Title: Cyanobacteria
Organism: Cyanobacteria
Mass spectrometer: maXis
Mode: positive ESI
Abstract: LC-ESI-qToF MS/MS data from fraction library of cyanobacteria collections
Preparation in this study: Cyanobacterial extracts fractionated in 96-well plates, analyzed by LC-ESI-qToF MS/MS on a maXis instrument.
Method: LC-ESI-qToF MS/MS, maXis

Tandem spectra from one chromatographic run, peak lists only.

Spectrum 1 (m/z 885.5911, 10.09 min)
strong (>30%): 495.2997 496.3020 413.2652
medium (5-30%): 410.4804 451.3975 531.2363 549.2485 497.3152 455.2807 494.5641 641.2723 361.1881 414.2701 473.3229 257.0706 283.0204 271.1521 405.2422 492.1014 474.3071 869.5204 224.9728 582.8818 883.4305 498.3000 533.2609
weak (<5%): 487.3579 547.3127

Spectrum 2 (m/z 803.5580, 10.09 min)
strong (>30%): 413.2660 414.2692
medium (5-30%): 313.2724 410.4706 563.4620 325.2376 411.4781 551.2482 315.1121 417.3629 243.9393 135.1134 201.1629 208.1353 251.2012 613.4874 801.5569 137.1336 415.1620 431.4132 451.3441 161.1298 184.0692 221.2242 495.2880 158.9605 302.1465 330.2336

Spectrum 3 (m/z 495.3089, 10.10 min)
strong (>30%): 226.9523 492.5466 362.9235 228.0399 363.7936 493.5599 463.2649 158.9646
medium (5-30%): 471.7991 327.0009 485.4308 484.2037 493.2232 112.8825 339.1649 423.7625 437.4778 475.2067 144.0785 360.1651 296.0864 359.6614 361.1486 414.2621 317.0757 490.8260 190.9613 287.7859

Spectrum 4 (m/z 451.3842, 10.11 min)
strong (>30%): 413.2653 448.2626
medium (5-30%): 123.1171 167.0339 377.2874 414.2702 198.2210 337.1118 442.1316 184.8936 448.7600 449.2427 249.1108 423.3856 364.1822 391.7581 313.2916 417.2895 448.4746 227.1301 420.2586 449.4517

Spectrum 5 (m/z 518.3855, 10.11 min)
strong (>30%): 474.3199 305.1308 362.1976 473.3188 451.3837 270.3153 361.1943 274.1985 306.1534 359.1445 311.9368 515.2999 492.2424 417.2388 391.1949 226.9562 452.3830 485.2904
medium (5-30%): 243.9485 515.2547 293.2508 448.1910 515.3632 252.8787 515.4294 383.0150 295.1248 469.0530

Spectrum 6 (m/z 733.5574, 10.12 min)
strong (>30%): 139.0795 158.9644 226.9503 310.8094 481.5534 260.8947 265.8493 263.1272 290.1406 339.2199 440.7809 729.4553 224.1733 526.8529 308.9631 322.2317 362.9264 498.9060 106.9529 259.0815 305.2069 313.2669 439.3030 675.4428 539.2963 671.3008 261.2195 277.1726

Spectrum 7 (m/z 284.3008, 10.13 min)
strong (>30%): 266.2818 181.0708 112.1121 217.8860 232.8741 221.0437 231.2884 239.1419 172.1685 126.9695 137.0917

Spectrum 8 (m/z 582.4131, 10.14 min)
strong (>30%): 299.2568 339.2928 563.5010
medium (5-30%): 564.4994 536.5678 158.9670 330.2338 579.3521 313.2771 157.1030 580.8945 309.1663 246.1264 166.1734 285.2494 365.6538 442.8730 340.2958 481.5713 175.1479 580.3254 226.9546 432.7496 153.1237 173.1413 570.1232 580.6238 300.2677

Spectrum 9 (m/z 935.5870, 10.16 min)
strong (>30%): 657.3426 933.4781 313.2705 765.5515 773.5176 226.9501 405.1215 508.5792 169.1628 509.5801 388.8547 681.3462 613.2211 866.5232 147.1188 499.0573 884.5026 922.0226 320.8637 591.5005 468.3896 187.0949 660.7922 472.1358 491.0820 632.2474 229.1382 501.2092

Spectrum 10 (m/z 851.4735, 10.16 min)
strong (>30%): 583.2446 587.4725 588.4637 814.4722
medium (5-30%): 349.2416 365.2351 291.1913 602.4263 158.9660 589.4750 716.9237 848.4947 847.4489 557.4443 584.2496 203.1777 233.8135 288.9959 664.4398 133.1036 257.1854 293.8783 466.5221 578.4839 816.4968 596.2822 603.4515 400.8390

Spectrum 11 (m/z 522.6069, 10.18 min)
strong (>30%): 270.3171 520.5726 195.0676 320.8650 298.3445 274.9574 485.7955 217.8715 138.9718 202.1552 458.3056 449.2878 515.2419 431.3393 271.3138 322.2822 367.1055 227.0825 298.3033 398.8655 454.7675 487.2530 212.0965 242.2824 519.4338 333.2064 94.9229 155.9229

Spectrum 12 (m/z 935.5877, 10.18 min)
strong (>30%): 657.3492 681.3417 320.8546 865.4979 767.3480 658.3590 583.2463 495.2957 346.0690 659.3405 770.8673 605.4938
medium (5-30%): 403.0220 405.1406 682.3455 456.8666 932.5874 334.8432 769.3760 183.1390 252.8759 313.2772 765.5566 932.5145 796.4843 799.7792 913.5344 336.9296

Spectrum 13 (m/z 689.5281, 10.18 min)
strong (>30%): 687.3906 685.4845 323.8419 336.3016 437.1538 286.3195 551.7643 209.0755 668.6797 685.5585 155.1064 417.1723 686.9366 365.1938 600.5966 639.6059 659.3868 614.3115 619.2543 686.4470 580.9380 687.5140 219.1247 316.2192 348.8811 522.5935 685.4325 226.9460

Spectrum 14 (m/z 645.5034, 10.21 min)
strong (>30%): 645.4938
medium (5-30%): 642.3725 374.8875 442.8658 555.1919
weak (<5%): 187.0326 216.9325 156.0920 642.4209 449.2036 643.3627 203.1043 228.1094 238.9176 257.1029 338.3524 447.2864 217.9979 339.3012 518.3731 306.8951 226.9521 511.9090

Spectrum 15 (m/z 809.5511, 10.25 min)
strong (>30%): 313.2752 563.4651 457.2036 567.3002 362.9436 301.0849 311.2566 386.1837 564.4839 807.5380 427.2638 567.3321 592.4867 672.7496 640.0570 227.0428 281.3228 401.1252
medium (5-30%): 735.4543 291.1988 789.4930 519.9177 259.2446 315.1115 389.6685 404.2523 477.3430 582.5492

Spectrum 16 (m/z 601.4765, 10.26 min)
strong (>30%): 362.9332 558.5705 599.4069 598.4039 264.2741 570.3500 515.2494 575.3183 432.6700 294.9501 174.9552 295.9353 329.1128 599.4752 430.9130 165.0103 226.9463 382.4382 502.5125 584.2557 479.3148 216.9230 434.8212 475.1410 480.0645 158.9641 366.2241 218.9002

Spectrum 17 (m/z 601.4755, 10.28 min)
strong (>30%): 599.4606 598.3815 599.5823 599.3718 362.9309 332.9557 311.2030 576.0363 598.9085 160.1512 530.3358 598.4736 398.8853 448.2717 546.2150 277.1432 599.8749 349.2678 363.9245 459.3670 581.4445 271.8968 396.9281 221.1385 131.0862 133.9754 401.9446 532.8505

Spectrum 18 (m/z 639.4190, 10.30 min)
strong (>30%): 217.1089 569.3062 148.9231 532.7875 287.2370 336.9341 281.2542 283.2591 311.2951 174.0229 507.1282 226.9561 240.2705 625.4423 589.3840 575.3979 499.9043 399.1925 570.1156 430.9128 637.4269 636.4302

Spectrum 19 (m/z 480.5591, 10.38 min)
strong (>30%): 389.4220 108.0860 453.0923 155.0146 166.0888 478.5538 188.1064 139.0374 301.9233 179.0066 478.2569 200.9542 215.1040 325.7930 311.2590 370.1776 475.6802 478.5189 383.1400 469.7908 347.8891 474.3095 441.3038 242.2807

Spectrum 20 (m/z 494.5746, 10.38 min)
strong (>30%): 226.9504 491.3558 463.7967 492.5388 242.2808
medium (5-30%): 345.7690 377.3961 491.5455 489.8173 158.9594 224.9669 149.0297 448.7899 49.0491 430.9134 453.7874 491.2984 491.0779 459.2901 454.7970 451.1034 463.7667 337.1706 400.8273 463.2654 167.0340 390.3416 426.0439

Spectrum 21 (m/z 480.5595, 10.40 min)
strong (>30%): 441.2911 478.2408 250.7442 373.2131 478.2927 242.2887 428.7187 478.7632 129.9880 388.2333 413.9429 197.9777 439.1745 286.3061 393.2019 446.2755 477.2359 376.4150 464.4875 382.4044 411.1698 444.7855 450.8418 221.0884 366.4196 477.1881 177.1635 353.1507

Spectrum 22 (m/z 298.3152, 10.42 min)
strong (>30%): 184.8889 185.8895 296.7963 252.8697 268.2664 230.0433 261.2232 296.2137 296.2944 178.1264 228.9549 250.8798 215.0021 255.2648

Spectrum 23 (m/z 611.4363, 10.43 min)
strong (>30%): 609.4523 609.3551 600.9314 282.3060 226.9523 608.3836 339.2925 158.9630 556.4353 283.2733 472.9098 139.1127 231.2160 609.8458 517.8611 520.4460 606.9298 357.0135 608.8926 137.1292 478.7719 537.1872 545.3783 608.5236 404.9148 473.8346 173.1492 577.3939

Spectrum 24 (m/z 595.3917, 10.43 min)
strong (>30%): 525.2903 526.3104 563.3674 456.8512 389.8427 593.2447 593.3568 139.0704 252.8855 346.7857 158.9571 194.9648 539.5886 337.3134 593.4193 226.9523 127.0638 283.2565 356.9948 526.8265 562.3569 446.1674 348.7772 430.9014 361.9189 388.8884 406.9553 534.5749

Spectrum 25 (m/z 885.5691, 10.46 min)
strong (>30%): 657.3453 591.2572 631.3156 838.5750 815.5472 285.2425 841.6003 632.3298
medium (5-30%): 268.2268 838.2272 839.5630 347.0875 880.5293 821.6914 883.5111 265.0452 592.2587 240.7634 381.2177 442.0355 480.5234 540.3230 522.5912 543.4270 211.1987 609.2551 703.4626 830.5867

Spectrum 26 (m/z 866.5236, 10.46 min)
strong (>30%): 583.2573 609.2756 863.5602 864.5684 803.5865 226.9591 523.6010 862.5470 375.0102 250.8825 585.2385 349.2228 264.1096 149.0199 522.5906 258.2238 509.5603 524.6054 524.8586 436.2798 231.1370 430.9006 753.3343 257.2366 275.8819 727.7822
medium (5-30%): 629.9424 637.4964

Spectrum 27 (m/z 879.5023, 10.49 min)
strong (>30%): 877.4658 226.9498 285.2368 311.2608 631.3280 723.5123 398.8890 657.3461 254.2860 838.9651 399.1752 227.9619 308.8933 581.2464 637.4974 539.4630 271.0112 635.4745 360.9612 583.2759 649.4276 521.4510 639.2403 741.8580
medium (5-30%): 259.0432 476.2010 582.2478 200.9496

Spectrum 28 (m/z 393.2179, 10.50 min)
strong (>30%): 158.9633 180.9851 329.7674 316.2473 390.2590 332.3384 313.1721 226.9474 256.9590

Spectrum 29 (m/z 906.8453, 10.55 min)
strong (>30%): 226.9531 657.3485 522.5999 430.9145 494.5624 498.8939 839.4965
medium (5-30%): 904.5802 903.5635 749.5295 347.0952 547.4592 362.9199 583.2841 756.6926 197.9775 311.2696 902.6019 565.4792 816.9865 888.7759 154.9725 339.2495 581.2064 294.8756 394.1374 437.1578 469.9203

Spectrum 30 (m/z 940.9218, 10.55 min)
strong (>30%): 522.5975 523.6006
medium (5-30%): 226.9529 524.5977 508.5818 401.2378 430.9140 804.5759 231.0978
weak (<5%): 592.8322 395.8977 711.3185 441.2913 325.2078 400.8074 255.2233 265.9664 522.9885 595.1993 684.4008 937.8943 182.0873 498.9821 243.9394 379.1186 241.0385 401.9398 455.1238
